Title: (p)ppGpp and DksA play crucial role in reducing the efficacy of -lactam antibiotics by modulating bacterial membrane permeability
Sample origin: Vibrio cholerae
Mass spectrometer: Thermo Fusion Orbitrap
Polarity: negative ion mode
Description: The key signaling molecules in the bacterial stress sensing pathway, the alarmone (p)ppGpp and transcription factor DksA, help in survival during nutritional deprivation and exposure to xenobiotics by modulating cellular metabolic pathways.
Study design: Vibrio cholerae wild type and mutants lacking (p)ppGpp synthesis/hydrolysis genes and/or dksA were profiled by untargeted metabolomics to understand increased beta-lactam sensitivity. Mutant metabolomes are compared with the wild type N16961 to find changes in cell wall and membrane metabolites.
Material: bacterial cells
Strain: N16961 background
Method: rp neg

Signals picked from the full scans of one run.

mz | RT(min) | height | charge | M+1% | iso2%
179.0350 | 3.00 | 3.2e3 | - | - | -
475.8373 | 3.00 | 3.1e3 | - | - | -
677.0911 | 3.00 | 2.9e3 | - | - | -
153.8684 | 3.00 | 2.6e3 | - | - | -
134.0471 | 3.03 | 3.1e4 | - | - | -
252.9968 | 3.03 | 1.4e4 | - | - | -
261.8926 | 3.03 | 1.4e4 | - | - | -
263.8896 | 3.03 | 1.0e4 | - | - | -
281.9502 | 3.03 | 9.2e3 | - | - | -
215.8869 | 3.03 | 9.0e3 | - | - | -
235.9446 | 3.03 | 8.7e3 | - | - | -
271.9213 | 3.03 | 8.3e3 | - | - | -
253.8607 | 3.03 | 7.3e3 | - | - | -
311.8752 | 3.03 | 7.2e3 | - | - | -
225.9157 | 3.03 | 7.1e3 | - | - | -
251.8637 | 3.03 | 6.2e3 | - | - | -
313.8721 | 3.03 | 5.6e3 | - | - | -
377.8440 | 3.03 | 4.7e3 | - | - | -
196.9435 | 3.03 | 4.1e3 | - | - | -
350.0760 | 3.03 | 3.9e3 | - | - | -
165.9290 | 3.03 | 3.4e3 | - | - | -
511.7924 | 3.03 | 2.6e3 | - | - | -
182.9546 | 3.03 | 2.4e3 | - | - | -
633.1272 | 3.06 | 2.5e4 | 1 | 23 | -
655.1089 | 3.06 | 9.3e3 | - | - | -
162.0421 | 3.06 | 8.3e3 | - | - | -
664.0565 | 3.06 | 7.1e3 | - | - | -
376.0665 | 3.06 | 5.8e3 | - | - | -
186.9340 | 3.06 | 4.0e3 | - | - | -
245.8949 | 3.09 | 1.1e4 | - | - | -
367.9067 | 3.09 | 5.3e3 | - | - | -
246.0621 | 3.09 | 4.7e3 | - | - | -
199.0976 | 3.09 | 3.1e3 | - | - | -
91.2350 | 3.12 | 9.1e3 | - | - | -
231.9436 | 3.12 | 5.4e3 | - | - | -
282.8413 | 3.12 | 5.2e3 | - | - | -
396.8913 | 3.12 | 4.8e3 | - | - | -
165.8439 | 3.12 | 4.4e3 | - | - | -
136.8944 | 3.12 | 4.1e3 | - | - | -
291.8653 | 3.12 | 3.5e3 | - | - | -
337.0445 | 3.15 | 1.1e4 | - | - | -
91.0119 | 3.15 | 1.1e4 | - | - | -
123.9463 | 3.15 | 9.0e3 | - | - | -
257.9549 | 3.15 | 4.7e3 | - | - | -
170.9439 | 3.15 | 3.9e3 | - | - | -
282.8802 | 3.15 | 3.5e3 | - | - | -
123.0198 | 3.15 | 2.8e3 | - | - | -
179.8418 | 3.15 | 2.8e3 | - | - | -
218.0493 | 3.18 | 1.2e4 | - | - | -
391.8881 | 3.18 | 4.5e3 | - | - | -
232.9446 | 3.18 | 4.5e3 | - | - | -
316.8748 | 3.21 | 5.1e3 | - | - | -
159.8937 | 3.21 | 4.2e3 | - | - | -
246.8646 | 3.21 | 3.9e3 | - | - | -
247.8850 | 3.21 | 3.9e3 | - | - | -
166.8331 | 3.21 | 3.2e3 | - | - | -
528.8434 | 3.21 | 2.9e3 | - | - | -
164.8954 | 3.21 | 2.6e3 | - | - | -
91.0142 | 3.24 | 1.4e4 | - | - | -
160.9760 | 3.24 | 9.2e3 | - | - | -
311.1000 | 3.24 | 8.6e3 | - | - | -
392.8685 | 3.24 | 6.4e3 | - | - | -
410.8126 | 3.24 | 4.0e3 | - | - | -
261.8134 | 3.24 | 3.4e3 | - | - | -
334.8803 | 3.24 | 3.3e3 | - | - | -
174.8871 | 3.24 | 3.3e3 | - | - | -
136.8629 | 3.27 | 1.1e4 | - | - | -
275.9188 | 3.27 | 1.0e4 | - | - | -
181.9174 | 3.27 | 6.4e3 | - | - | -
411.8813 | 3.27 | 6.1e3 | - | - | -
225.9267 | 3.27 | 4.0e3 | - | - | -
228.9635 | 3.27 | 3.2e3 | - | - | -
201.9061 | 3.30 | 7.5e3 | - | - | -
102.9334 | 3.30 | 4.7e3 | - | - | -
509.7962 | 3.30 | 3.5e3 | - | - | -
274.8590 | 3.30 | 3.2e3 | - | - | -
138.9067 | 3.30 | 2.9e3 | - | - | -
426.0226 | 3.30 | 2.7e3 | - | - | -
90.9926 | 3.33 | 1.7e4 | - | - | -
134.8660 | 3.33 | 1.6e4 | - | - | -
220.1469 | 3.33 | 6.7e3 | - | - | -
327.9214 | 3.33 | 6.2e3 | - | - | -
125.0355 | 3.33 | 5.6e3 | - | - | -
203.8444 | 3.33 | 5.2e3 | - | - | -
403.8787 | 3.33 | 4.7e3 | - | - | -
365.8891 | 3.33 | 4.3e3 | - | - | -
183.9131 | 3.33 | 3.8e3 | - | - | -
169.0869 | 3.33 | 3.3e3 | - | - | -
281.8542 | 3.33 | 3.1e3 | - | - | -
394.8910 | 3.36 | 1.2e4 | - | - | -
143.8650 | 3.36 | 5.6e3 | - | - | -
263.8558 | 3.36 | 4.2e3 | - | - | -
179.0561 | 3.36 | 2.6e3 | - | - | -
181.9376 | 3.36 | 2.6e3 | - | - | -
112.9991 | 3.39 | 2.0e4 | - | - | -
238.9318 | 3.39 | 9.0e3 | - | - | -
223.9022 | 3.39 | 4.3e3 | - | - | -
201.1133 | 3.39 | 2.8e3 | - | - | -
257.0781 | 3.42 | 2.5e4 | - | - | -
98.0245 | 3.42 | 8.8e3 | - | - | -
320.9039 | 3.42 | 7.1e3 | - | - | -
365.8494 | 3.42 | 5.7e3 | - | - | -
217.8502 | 3.42 | 5.6e3 | - | - | -
395.9088 | 3.42 | 5.6e3 | - | - | -
208.9367 | 3.42 | 5.1e3 | - | - | -
324.9428 | 3.42 | 4.9e3 | - | - | -
363.8931 | 3.42 | 4.5e3 | - | - | -
125.0242 | 3.42 | 4.1e3 | - | - | -
199.0976 | 3.42 | 3.8e3 | - | - | -
387.8758 | 3.42 | 3.4e3 | - | - | -
437.8313 | 3.42 | 3.2e3 | - | - | -
511.7925 | 3.42 | 2.6e3 | - | - | -
116.0351 | 3.45 | 2.9e4 | - | - | -
213.0041 | 3.45 | 1.1e4 | - | - | -
452.9231 | 3.45 | 5.7e3 | - | - | -
343.8674 | 3.45 | 5.4e3 | - | - | -
263.9556 | 3.45 | 4.4e3 | - | - | -
161.8756 | 3.45 | 4.2e3 | - | - | -
141.0191 | 3.45 | 4.1e3 | - | - | -
257.9185 | 3.45 | 3.5e3 | - | - | -
95.0249 | 3.45 | 3.0e3 | - | - | -
505.8357 | 3.45 | 2.9e3 | - | - | -
182.9547 | 3.45 | 2.8e3 | - | - | -
556.8163 | 3.45 | 2.6e3 | - | - | -
439.8886 | 3.47 | 9.3e3 | - | - | -
421.8837 | 3.47 | 6.6e3 | - | - | -
302.8989 | 3.47 | 6.4e3 | - | - | -
177.0404 | 3.47 | 4.9e3 | - | - | -
128.8779 | 3.47 | 4.1e3 | - | - | -
507.8762 | 3.47 | 4.0e3 | - | - | -
226.8993 | 3.47 | 3.6e3 | - | - | -
92.0097 | 3.47 | 3.2e3 | - | - | -
303.8962 | 3.47 | 3.1e3 | - | - | -
158.0457 | 3.47 | 3.1e3 | - | - | -
359.8712 | 3.47 | 2.8e3 | - | - | -
117.9285 | 3.50 | 3.0e4 | - | - | -
267.8481 | 3.50 | 3.0e4 | - | - | -
371.9011 | 3.50 | 2.6e4 | - | - | -
258.9161 | 3.50 | 2.3e4 | - | - | -
90.9933 | 3.50 | 1.6e4 | - | - | -
114.9897 | 3.50 | 6.4e3 | - | - | -
357.8731 | 3.50 | 4.5e3 | - | - | -
511.8529 | 3.50 | 4.4e3 | - | - | -
369.8611 | 3.50 | 3.4e3 | - | - | -
402.9952 | 3.50 | 2.7e3 | - | - | -
443.8656 | 3.53 | 9.3e3 | - | - | -
340.0432 | 3.53 | 8.3e3 | - | - | -
365.8837 | 3.53 | 7.9e3 | - | - | -
284.8383 | 3.53 | 4.5e3 | - | - | -
479.8690 | 3.53 | 3.4e3 | - | - | -
385.8680 | 3.53 | 3.4e3 | - | - | -
191.9462 | 3.56 | 2.7e4 | - | - | -
367.0622 | 3.56 | 1.9e4 | - | - | -
418.0595 | 3.56 | 1.2e4 | - | - | -
223.8395 | 3.56 | 8.3e3 | - | - | -
90.7736 | 3.56 | 4.9e3 | - | - | -
370.8864 | 3.56 | 4.6e3 | - | - | -
157.8629 | 3.56 | 4.3e3 | - | - | -
703.1386 | 3.56 | 3.2e3 | - | - | -
227.0674 | 3.59 | 2.6e4 | - | - | -
290.0632 | 3.59 | 2.3e4 | - | - | -
90.9928 | 3.59 | 1.7e4 | - | - | -
749.1330 | 3.59 | 1.3e4 | 1 | 36 | -
664.2692 | 3.59 | 6.1e3 | - | - | -
233.9469 | 3.59 | 4.1e3 | - | - | -
91.0141 | 3.62 | 1.6e4 | - | - | -
153.8998 | 3.62 | 5.8e3 | - | - | -
652.0815 | 3.62 | 5.2e3 | - | - | -
362.9411 | 3.62 | 5.0e3 | - | - | -
88.0120 | 3.62 | 4.2e3 | - | - | -
197.8522 | 3.62 | 4.2e3 | - | - | -
393.8499 | 3.62 | 3.9e3 | - | - | -
179.8418 | 3.62 | 3.8e3 | - | - | -
343.9063 | 3.62 | 3.4e3 | - | - | -
225.9267 | 3.62 | 3.3e3 | - | - | -
207.9187 | 3.65 | 1.9e4 | - | - | -
265.9508 | 3.65 | 1.0e4 | - | - | -
384.9356 | 3.65 | 9.1e3 | - | - | -
343.8938 | 3.65 | 7.5e3 | - | - | -
533.1740 | 3.65 | 6.7e3 | - | - | -
446.9061 | 3.65 | 5.3e3 | - | - | -
462.8787 | 3.65 | 5.2e3 | - | - | -
298.0699 | 3.65 | 5.1e3 | - | - | -
243.9563 | 3.65 | 4.9e3 | - | - | -
469.9131 | 3.65 | 4.5e3 | - | - | -
246.9653 | 3.65 | 3.9e3 | - | - | -
155.0712 | 3.65 | 3.7e3 | - | - | -
305.8609 | 3.65 | 3.0e3 | - | - | -
151.0399 | 3.65 | 2.5e3 | - | - | -
475.8378 | 3.65 | 2.5e3 | - | - | -
104.9280 | 3.65 | 2.5e3 | - | - | -
333.9383 | 3.68 | 1.3e4 | - | - | -
259.9339 | 3.68 | 1.2e4 | - | - | -
199.8869 | 3.68 | 6.2e3 | - | - | -
460.8559 | 3.68 | 5.0e3 | - | - | -
514.8935 | 3.68 | 4.4e3 | - | - | -
456.8617 | 3.68 | 3.8e3 | - | - | -
156.0301 | 3.68 | 3.3e3 | - | - | -
106.9435 | 3.68 | 3.3e3 | - | - | -
257.9190 | 3.68 | 2.8e3 | - | - | -
400.0799 | 3.71 | 3.0e4 | - | - | -
378.9187 | 3.71 | 1.2e4 | - | - | -
689.0880 | 3.71 | 8.0e3 | - | - | -
269.8451 | 3.71 | 7.8e3 | - | - | -
94.9249 | 3.71 | 5.2e3 | - | - | -
174.0019 | 3.71 | 5.2e3 | - | - | -
520.9106 | 3.71 | 5.0e3 | - | - | -
176.9602 | 3.71 | 3.6e3 | - | - | -
463.8962 | 3.71 | 3.2e3 | - | - | -
90.9932 | 3.74 | 1.9e4 | - | - | -
170.8332 | 3.74 | 1.1e4 | - | - | -
188.9331 | 3.74 | 9.5e3 | - | - | -
376.0665 | 3.74 | 8.8e3 | - | - | -
168.8361 | 3.74 | 7.7e3 | - | - | -
172.8302 | 3.74 | 6.5e3 | - | - | -
464.0983 | 3.74 | 5.7e3 | - | - | -
256.8221 | 3.74 | 5.7e3 | - | - | -
113.0606 | 3.74 | 5.6e3 | - | - | -
248.8872 | 3.74 | 5.0e3 | - | - | -
158.8466 | 3.74 | 4.8e3 | - | - | -
316.1516 | 3.74 | 4.7e3 | - | - | -
361.8724 | 3.74 | 4.7e3 | - | - | -
193.0354 | 3.74 | 4.3e3 | - | - | -
166.8331 | 3.74 | 3.4e3 | - | - | -
164.8360 | 3.77 | 2.7e4 | - | - | -
127.0399 | 3.77 | 1.8e4 | - | - | -
535.6177 | 3.77 | 1.8e4 | 2 | 37 | -
91.0144 | 3.77 | 1.5e4 | - | - | -
185.8656 | 3.77 | 7.9e3 | - | - | -
178.0873 | 3.77 | 5.9e3 | - | - | -
492.8056 | 3.77 | 5.4e3 | - | - | -
232.9149 | 3.77 | 4.9e3 | - | - | -
196.9439 | 3.77 | 4.3e3 | - | - | -
263.9555 | 3.77 | 4.1e3 | - | - | -
195.8552 | 3.77 | 4.0e3 | - | - | -
323.9094 | 3.77 | 4.0e3 | - | - | -
244.9855 | 3.77 | 3.9e3 | - | - | -
111.0086 | 3.77 | 3.9e3 | - | - | -
85.0293 | 3.77 | 3.5e3 | - | - | -
212.8846 | 3.77 | 3.1e3 | - | - | -
326.9036 | 3.80 | 1.6e4 | - | - | -
136.8630 | 3.80 | 1.1e4 | - | - | -
306.9194 | 3.80 | 6.1e3 | - | - | -
320.8865 | 3.80 | 6.1e3 | - | - | -
238.1086 | 3.80 | 5.3e3 | - | - | -
384.8624 | 3.80 | 4.1e3 | - | - | -
169.0870 | 3.80 | 3.1e3 | - | - | -
216.9372 | 3.80 | 3.0e3 | - | - | -
316.9481 | 3.83 | 2.2e4 | - | - | -
551.0823 | 3.83 | 1.7e4 | 2 | 39 | -
185.0455 | 3.83 | 6.2e3 | - | - | -
401.9256 | 3.83 | 6.0e3 | - | - | -
240.9288 | 3.83 | 4.2e3 | - | - | -
247.8850 | 3.83 | 3.6e3 | - | - | -
127.0148 | 3.86 | 2.0e4 | - | - | -
179.0349 | 3.86 | 4.7e3 | - | - | -
471.0357 | 3.89 | 1.8e4 | - | - | -
420.0389 | 3.89 | 1.6e4 | - | - | -
501.9656 | 3.89 | 8.6e3 | - | - | -
357.1054 | 3.92 | 7.4e3 | - | - | -
150.0420 | 3.95 | 3.4e4 | - | - | -
602.1572 | 3.95 | 3.1e4 | - | - | -
580.6317 | 3.95 | 2.7e4 | - | - | -
412.0424 | 3.95 | 2.3e4 | - | - | -
376.0666 | 3.95 | 1.4e4 | - | - | -
366.0459 | 3.95 | 1.1e4 | - | - | -
593.1562 | 3.95 | 6.8e3 | - | - | -
68.9955 | 3.95 | 6.1e3 | - | - | -
449.5754 | 4.01 | 9.3e3 | - | - | -
376.0804 | 4.01 | 8.3e3 | - | - | -
91.2349 | 4.01 | 4.9e3 | - | - | -
192.9589 | 4.01 | 4.0e3 | - | - | -
159.0073 | 4.01 | 3.1e3 | - | - | -
191.9462 | 4.04 | 3.1e4 | - | - | -
465.0398 | 4.04 | 3.0e4 | 2 | 45 | -
900.1578 | 4.04 | 2.2e4 | 1 | 35 | -
90.9941 | 4.04 | 1.4e4 | - | - | -
931.0873 | 4.04 | 1.2e4 | - | - | -
307.8562 | 4.04 | 9.9e3 | - | - | -
922.1405 | 4.04 | 9.2e3 | - | - | -
158.8466 | 4.04 | 6.6e3 | - | - | -
142.9960 | 4.04 | 6.6e3 | - | - | -
245.8950 | 4.04 | 6.3e3 | - | - | -
614.6523 | 4.04 | 5.7e3 | - | - | -
400.1112 | 4.04 | 5.4e3 | - | - | -
356.8307 | 4.04 | 4.4e3 | - | - | -
186.8976 | 4.04 | 3.9e3 | - | - | -
144.0301 | 4.04 | 3.7e3 | - | - | -
267.8481 | 4.06 | 2.7e4 | - | - | -
478.1139 | 4.06 | 2.5e4 | - | - | -
259.8163 | 4.06 | 2.4e4 | - | - | -
91.0141 | 4.06 | 1.6e4 | - | - | -
332.1466 | 4.06 | 1.4e4 | - | - | -
243.8995 | 4.06 | 1.4e4 | - | - | -
127.8701 | 4.06 | 1.1e4 | - | - | -
223.8396 | 4.06 | 7.2e3 | - | - | -
388.8913 | 4.06 | 6.9e3 | - | - | -
226.9093 | 4.06 | 6.5e3 | - | - | -
361.8724 | 4.06 | 4.5e3 | - | - | -
466.5444 | 4.06 | 4.3e3 | - | - | -
511.8530 | 4.06 | 4.2e3 | - | - | -
88.9879 | 4.06 | 3.5e3 | - | - | -
209.9353 | 4.06 | 2.6e3 | - | - | -
217.8656 | 4.09 | 3.0e4 | - | - | -
229.8743 | 4.09 | 2.5e4 | - | - | -
203.0561 | 4.09 | 2.2e4 | - | - | -
275.8799 | 4.09 | 2.1e4 | - | - | -
197.8898 | 4.09 | 1.5e4 | - | - | -
209.8338 | 4.09 | 1.2e4 | - | - | -
141.8679 | 4.09 | 9.2e3 | - | - | -
224.9214 | 4.09 | 9.0e3 | - | - | -
269.8452 | 4.09 | 6.6e3 | - | - | -
462.8787 | 4.09 | 5.2e3 | - | - | -
119.9074 | 4.09 | 4.9e3 | - | - | -
153.8998 | 4.09 | 4.8e3 | - | - | -
367.9067 | 4.09 | 4.7e3 | - | - | -
145.9416 | 4.09 | 4.7e3 | - | - | -
155.0097 | 4.09 | 4.6e3 | - | - | -
679.0988 | 4.09 | 4.2e3 | - | - | -
142.9750 | 4.09 | 4.2e3 | - | - | -
128.8779 | 4.09 | 4.1e3 | - | - | -
530.8664 | 4.09 | 3.9e3 | - | - | -
514.8936 | 4.09 | 3.4e3 | - | - | -
284.8382 | 4.09 | 3.0e3 | - | - | -
662.2168 | 4.12 | 2.4e4 | - | - | -
195.8108 | 4.12 | 1.7e4 | - | - | -
90.9925 | 4.12 | 1.5e4 | - | - | -
210.9497 | 4.12 | 1.0e4 | - | - | -
630.1171 | 4.12 | 6.9e3 | - | - | -
163.8973 | 4.12 | 6.8e3 | - | - | -
187.8736 | 4.12 | 6.4e3 | - | - | -
224.9089 | 4.12 | 6.0e3 | - | - | -
416.8469 | 4.12 | 5.1e3 | - | - | -
396.8912 | 4.12 | 4.6e3 | - | - | -
375.8437 | 4.12 | 4.2e3 | - | - | -
189.8706 | 4.12 | 4.1e3 | - | - | -
182.9547 | 4.12 | 3.2e3 | - | - | -
174.8286 | 4.12 | 3.1e3 | - | - | -
191.9302 | 4.12 | 3.0e3 | - | - | -
735.3061 | 4.15 | 1.8e4 | - | - | -
197.9024 | 4.15 | 1.5e4 | - | - | -
502.6319 | 4.15 | 1.3e4 | - | - | -
352.8538 | 4.15 | 1.2e4 | - | - | -
395.9088 | 4.15 | 5.4e3 | - | - | -
374.9067 | 4.15 | 5.3e3 | - | - | -
184.9159 | 4.15 | 5.1e3 | - | - | -
456.8788 | 4.15 | 4.8e3 | - | - | -
149.0243 | 4.15 | 4.7e3 | - | - | -
158.0457 | 4.15 | 4.7e3 | - | - | -
324.8809 | 4.15 | 4.6e3 | - | - | -
241.8826 | 4.15 | 3.8e3 | - | - | -
201.8892 | 4.15 | 3.4e3 | - | - | -
379.9315 | 4.15 | 3.3e3 | - | - | -
228.9635 | 4.15 | 3.3e3 | - | - | -
222.9499 | 4.15 | 3.1e3 | - | - | -
82.9717 | 4.18 | 3.3e4 | - | - | -
303.9137 | 4.18 | 2.6e4 | 1 | 17 | -
83.0500 | 4.18 | 1.5e4 | - | - | -
194.9243 | 4.18 | 1.1e4 | - | - | -
171.0298 | 4.18 | 7.7e3 | - | - | -
209.9190 | 4.18 | 7.2e3 | - | - | -
242.8876 | 4.18 | 5.9e3 | - | - | -
302.8991 | 4.18 | 5.4e3 | - | - | -
173.0454 | 4.18 | 5.2e3 | - | - | -
219.8626 | 4.18 | 4.8e3 | - | - | -
488.8288 | 4.18 | 4.4e3 | - | - | -
385.8738 | 4.18 | 4.3e3 | - | - | -
261.8512 | 4.18 | 3.8e3 | - | - | -
257.9550 | 4.18 | 3.6e3 | - | - | -
173.1182 | 4.18 | 3.4e3 | - | - | -
216.9372 | 4.18 | 3.2e3 | - | - | -
241.8922 | 4.18 | 2.8e3 | - | - | -
205.8397 | 4.21 | 3.0e4 | - | - | -
207.8367 | 4.21 | 2.9e4 | - | - | -
560.1453 | 4.21 | 2.7e4 | - | - | -
252.9164 | 4.21 | 2.6e4 | - | - | -
164.8360 | 4.21 | 2.5e4 | - | - | -
197.8079 | 4.21 | 1.8e4 | - | - | -
144.9432 | 4.21 | 6.5e3 | - | - | -
164.9474 | 4.21 | 6.1e3 | - | - | -
325.9012 | 4.21 | 4.7e3 | - | - | -
424.8183 | 4.21 | 4.6e3 | - | - | -
161.8497 | 4.21 | 4.4e3 | - | - | -
391.8968 | 4.21 | 3.7e3 | - | - | -
95.0249 | 4.21 | 3.0e3 | - | - | -
420.8690 | 4.21 | 2.8e3 | - | - | -
462.0670 | 4.24 | 3.0e4 | - | - | -
192.9288 | 4.24 | 2.6e4 | - | - | -
599.6469 | 4.24 | 2.3e4 | - | - | -
615.1118 | 4.24 | 1.8e4 | 2 | 79 | -
91.0145 | 4.24 | 1.6e4 | - | - | -
349.0267 | 4.24 | 6.8e3 | - | - | -
392.8684 | 4.24 | 5.6e3 | - | - | -
520.9105 | 4.24 | 5.5e3 | - | - | -
248.8872 | 4.24 | 4.5e3 | - | - | -
463.8961 | 4.24 | 4.5e3 | - | - | -
88.0120 | 4.24 | 4.0e3 | - | - | -
225.9267 | 4.24 | 3.8e3 | - | - | -
403.8787 | 4.24 | 3.6e3 | - | - | -
169.8336 | 4.24 | 3.4e3 | - | - | -
